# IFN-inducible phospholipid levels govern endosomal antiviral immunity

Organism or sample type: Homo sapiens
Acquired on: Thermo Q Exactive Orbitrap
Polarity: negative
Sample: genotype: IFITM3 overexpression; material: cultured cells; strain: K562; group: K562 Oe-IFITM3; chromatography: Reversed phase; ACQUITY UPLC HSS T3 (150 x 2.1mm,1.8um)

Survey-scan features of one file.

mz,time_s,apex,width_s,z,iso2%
167.071,591,4.9e3,13,-,-
473.245,591,4.6e3,20,-,-
168.103,591,4.6e3,12,-,-
646.296,592,7.2e3,34,-,-
651.303,592,7.0e3,8,-,-
417.182,592,6.9e3,8,-,-
451.310,592,6.8e3,20,-,-
508.230,592,6.7e3,10,-,-
467.307,592,4.6e3,9,-,-
156.990,592,3.8e3,11,-,-
551.341,593,2.2e4,5,-,-
575.352,593,2.0e4,7,1,-
683.477,593,5.5e3,5,-,-
536.348,593,5.3e3,6,-,-
152.035,593,5.2e3,60,-,-
448.139,593,4.9e3,16,-,-
722.456,593,4.6e3,11,-,-
179.082,593,4.4e3,8,-,-
174.829,594,9.5e3,25,-,-
492.321,594,7.3e3,11,-,-
804.579,594,6.4e3,36,-,-
204.114,594,4.5e3,9,-,-
295.265,594,1.4e4,20,-,-
760.384,594,5.3e3,7,-,-
238.871,594,5.2e3,32,-,-
684.319,594,5.1e3,10,-,-
621.192,594,4.9e3,14,-,-
339.190,594,4.8e3,11,-,-
351.222,594,4.5e3,23,-,-
158.939,595,3.8e3,14,-,-
559.357,596,2.6e4,4,1,-
475.324,596,2.3e4,15,1,-
535.346,596,1.8e4,4,-,-
453.306,596,7.1e3,42,-,-
279.165,596,5.7e3,19,-,-
301.240,596,4.9e3,13,-,-
201.848,596,4.7e3,9,-,-
269.152,596,4.6e3,4,-,-
248.961,596,4.5e3,6,-,-
182.950,596,4.1e3,9,-,-
181.098,597,6.4e3,14,-,-
1380.997,597,5.7e3,8,-,-
161.894,597,5.0e3,26,-,-
324.225,597,3.8e3,7,-,-
213.114,598,6.2e3,70,-,-
215.129,598,5.1e3,13,-,-
195.139,598,4.5e3,5,-,-
325.168,598,3.9e3,5,-,-
571.385,599,6.7e3,12,-,-
268.237,599,4.7e3,17,-,-
178.943,599,4.6e3,10,-,-
311.136,599,5.8e3,20,-,-
203.033,599,5.7e3,22,-,-
296.224,599,5.7e3,19,-,-
180.879,599,5.5e3,11,-,-
198.942,599,5.1e3,6,-,-
235.980,599,4.9e3,6,-,-
353.202,599,4.3e3,3,-,-
368.248,600,8.3e3,50,-,-
553.179,600,7.3e3,13,-,-
243.197,601,7.3e3,8,-,-
256.960,601,6.2e3,35,-,-
214.153,601,4.3e3,12,-,-
202.940,602,6.8e3,63,-,-
474.312,602,5.4e3,14,-,-
243.910,602,5.1e3,32,-,-
234.873,602,4.9e3,12,-,-
486.304,602,9.7e3,5,-,-
342.201,602,5.7e3,11,-,-
781.572,602,5.5e3,12,-,-
478.152,602,5.2e3,18,-,-
666.362,602,5.1e3,13,-,-
223.029,602,4.7e3,7,-,-
1281.002,602,4.6e3,5,-,-
255.161,602,4.1e3,12,-,-
280.238,602,3.9e3,8,-,-
653.466,603,6.6e3,6,-,-
439.286,603,5.0e3,4,-,-
527.397,604,2.0e4,4,-,-
579.217,604,1.9e4,98,-,-
224.933,604,7.3e3,41,-,-
161.936,604,6.2e3,37,-,-
325.313,604,5.0e3,23,-,-
356.937,604,4.5e3,14,-,-
697.493,605,1.1e4,6,-,-
183.005,605,8.6e3,99,-,-
269.152,605,7.3e3,7,-,-
237.150,605,5.9e3,8,-,-
309.281,605,5.1e3,7,-,-
168.103,605,4.9e3,12,-,-
341.271,605,4.2e3,15,-,-
288.949,606,7.3e3,43,-,-
651.343,606,5.9e3,21,-,-
271.942,606,5.6e3,9,-,-
180.973,606,5.3e3,25,-,-
284.992,606,4.9e3,25,-,-
160.935,606,3.8e3,12,-,-
153.066,607,4.4e3,10,-,-
353.201,607,3.9e3,11,-,-
494.214,608,9.4e3,32,-,-
